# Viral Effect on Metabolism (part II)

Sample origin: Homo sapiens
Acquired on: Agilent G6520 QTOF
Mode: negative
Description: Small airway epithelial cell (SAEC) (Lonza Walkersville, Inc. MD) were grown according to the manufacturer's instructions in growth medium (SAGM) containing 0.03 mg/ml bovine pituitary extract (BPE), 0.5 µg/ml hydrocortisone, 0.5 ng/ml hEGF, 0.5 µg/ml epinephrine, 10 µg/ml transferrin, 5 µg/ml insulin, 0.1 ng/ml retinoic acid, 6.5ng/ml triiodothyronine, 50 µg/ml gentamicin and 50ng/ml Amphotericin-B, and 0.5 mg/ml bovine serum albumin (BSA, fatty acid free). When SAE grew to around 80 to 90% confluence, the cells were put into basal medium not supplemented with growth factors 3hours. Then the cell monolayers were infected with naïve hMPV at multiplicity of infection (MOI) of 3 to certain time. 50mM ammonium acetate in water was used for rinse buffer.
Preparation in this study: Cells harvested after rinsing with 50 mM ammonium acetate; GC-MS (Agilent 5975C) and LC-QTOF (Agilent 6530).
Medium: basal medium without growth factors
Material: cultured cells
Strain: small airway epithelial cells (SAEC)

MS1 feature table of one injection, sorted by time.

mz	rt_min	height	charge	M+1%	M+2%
404.229	32.18	1.3e3	-	-	-
473.279	32.20	1.4e3	-	-	-
441.108	32.20	1.4e3	-	-	-
446.274	32.21	1.4e3	-	-	-
345.004	32.23	2.1e3	-	-	-
434.293	32.25	1.5e3	-	-	-
462.282	32.25	1.2e3	-	-	-
294.182	32.28	2.5e3	-	-	-
212.073	32.28	1.2e3	-	-	-
461.291	32.30	1.9e3	-	-	-
366.104	32.31	1.6e3	-	-	-
494.969	32.31	1.4e3	-	-	-
391.235	32.31	1.4e3	-	-	-
599.376	32.31	1.2e3	-	-	-
255.024	32.35	1.7e3	-	-	-
309.082	32.35	1.2e3	-	-	-
419.235	32.35	1.1e3	-	-	-
301.073	32.36	1.2e3	-	-	-
361.191	32.38	1.6e3	-	-	-
347.011	32.38	1.2e3	-	-	-
449.287	32.40	1.4e3	-	-	-
463.283	32.41	1.5e3	-	-	-
195.039	32.41	1.4e3	-	-	-
316.063	32.41	1.4e3	-	-	-
434.287	32.43	1.6e3	-	-	-
377.192	32.43	1.3e3	-	-	-
366.151	32.43	1.2e3	-	-	-
309.006	32.43	1.1e3	-	-	-
174.956	32.45	2.2e3	-	-	-
352.091	32.45	1.7e3	-	-	-
435.273	32.45	1.3e3	-	-	-
334.146	32.46	2.0e3	-	-	-
372.111	32.46	1.4e3	-	-	-
210.922	32.46	1.4e3	-	-	-
417.265	32.46	1.3e3	-	-	-
263.102	32.50	2.0e3	-	-	-
369.102	32.50	1.9e3	-	-	-
480.975	32.50	1.2e3	-	-	-
248.052	32.51	2.0e3	-	-	-
365.253	32.53	1.6e3	-	-	-
